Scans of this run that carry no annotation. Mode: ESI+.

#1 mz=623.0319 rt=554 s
m/z (Th) & Height \\
289.9307 & 69 \\
331.9427 & 101 \\
351.9506 & 94 \\
393.9638 & 209 \\
413.9714 & 124 \\
415.9681 & 138 \\
455.9840 & 190 \\
457.9769 & 59 \\
475.9906 & 177 \\
477.9863 & 372 \\
540.0045 & 962 \\
541.0064 & 112 \\
558.0163 & 329 \\
623.0316 & 999 \\

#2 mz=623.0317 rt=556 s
m/z (Th) & Height \\
289.9312 & 77 \\
331.9433 & 106 \\
351.9508 & 79 \\
393.9657 & 179 \\
413.9703 & 95 \\
415.9670 & 135 \\
455.9827 & 151 \\
457.9775 & 46 \\
475.9911 & 188 \\
477.9867 & 290 \\
540.0046 & 821 \\
541.0060 & 99 \\
558.0154 & 242 \\
623.0318 & 999 \\

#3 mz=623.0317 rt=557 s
m/z (Th) & Height \\
287.9360 & 70 \\
289.9310 & 72 \\
331.9443 & 133 \\
351.9514 & 100 \\
393.9649 & 203 \\
413.9709 & 143 \\
415.9659 & 136 \\
455.9836 & 219 \\
475.9894 & 237 \\
477.9853 & 379 \\
540.0033 & 996 \\
541.0068 & 115 \\
558.0148 & 359 \\
623.0313 & 999 \\

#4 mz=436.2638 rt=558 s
m/z (Th) & Height \\
100.0828 & 999 \\
101.0865 & 127 \\
114.1008 & 254 \\
146.0950 & 61 \\
160.1129 & 49 \\
209.0563 & 53 \\
251.1079 & 42 \\
267.1069 & 80 \\
433.2398 & 40 \\
433.3235 & 70 \\
434.3723 & 114 \\
436.2663 & 254 \\

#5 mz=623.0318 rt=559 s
m/z (Th) & Height \\
289.9312 & 68 \\
329.9480 & 47 \\
331.9452 & 98 \\
351.9515 & 94 \\
393.9634 & 219 \\
413.9707 & 139 \\
415.9656 & 115 \\
455.9828 & 179 \\
475.9906 & 207 \\
477.9854 & 330 \\
540.0034 & 916 \\
541.0049 & 94 \\
558.0148 & 325 \\
623.0319 & 999 \\

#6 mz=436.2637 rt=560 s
m/z (Th) & Height \\
100.0826 & 999 \\
101.0865 & 73 \\
114.0992 & 260 \\
115.1042 & 100 \\
146.0936 & 123 \\
184.8713 & 53 \\
398.2759 & 82 \\
399.2820 & 53 \\
434.3666 & 110 \\
436.2653 & 353 \\

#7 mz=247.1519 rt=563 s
m/z (Th) & Height \\
107.0325 & 102 \\
124.0604 & 999 \\
148.0629 & 180 \\
161.0728 & 32 \\
165.0913 & 149 \\
176.0703 & 34 \\
189.0934 & 43 \\
193.0734 & 26 \\
245.1304 & 44 \\

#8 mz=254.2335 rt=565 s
m/z (Th) & Height \\
69.0345 & 61 \\
83.0531 & 62 \\
86.0666 & 69 \\
95.0552 & 83 \\
97.0721 & 74 \\
109.0713 & 63 \\
172.0677 & 69 \\
212.2197 & 999 \\
213.0952 & 52 \\
213.2215 & 109 \\
254.2338 & 136 \\

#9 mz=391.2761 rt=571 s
m/z (Th) & Height \\
149.0003 & 999 \\
184.8707 & 41 \\
391.2708 & 337 \\

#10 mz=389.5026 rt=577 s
m/z (Th) & Height \\
149.0000 & 999 \\
150.0024 & 42 \\
167.0132 & 99 \\

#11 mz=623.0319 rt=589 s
m/z (Th) & Height \\
289.9313 & 58 \\
331.9443 & 114 \\
351.9517 & 81 \\
393.9639 & 210 \\
413.9712 & 124 \\
415.9672 & 125 \\
455.9838 & 183 \\
457.9783 & 52 \\
475.9901 & 214 \\
477.9854 & 340 \\
540.0044 & 935 \\
541.0065 & 96 \\
558.0159 & 305 \\
623.0319 & 999 \\

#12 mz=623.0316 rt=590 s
m/z (Th) & Height \\
289.9310 & 78 \\
331.9440 & 107 \\
351.9509 & 90 \\
393.9637 & 214 \\
413.9709 & 145 \\
415.9666 & 137 \\
455.9824 & 176 \\
457.9798 & 51 \\
475.9898 & 221 \\
477.9853 & 348 \\
540.0041 & 943 \\
541.0076 & 106 \\
558.0147 & 300 \\
623.0319 & 999 \\

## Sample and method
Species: Lyngbya sp.
Acquired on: impact HD
Sample: latitude and longitude as deposited: 10.26 S, 150.77 E; material: cyanobacterial biomass; shrimp association: shrimp; setting: Papua New Guinea; extract: dichloromethane-methanol (2:1)
Study: Moorena bouillonii extracts
MassIVE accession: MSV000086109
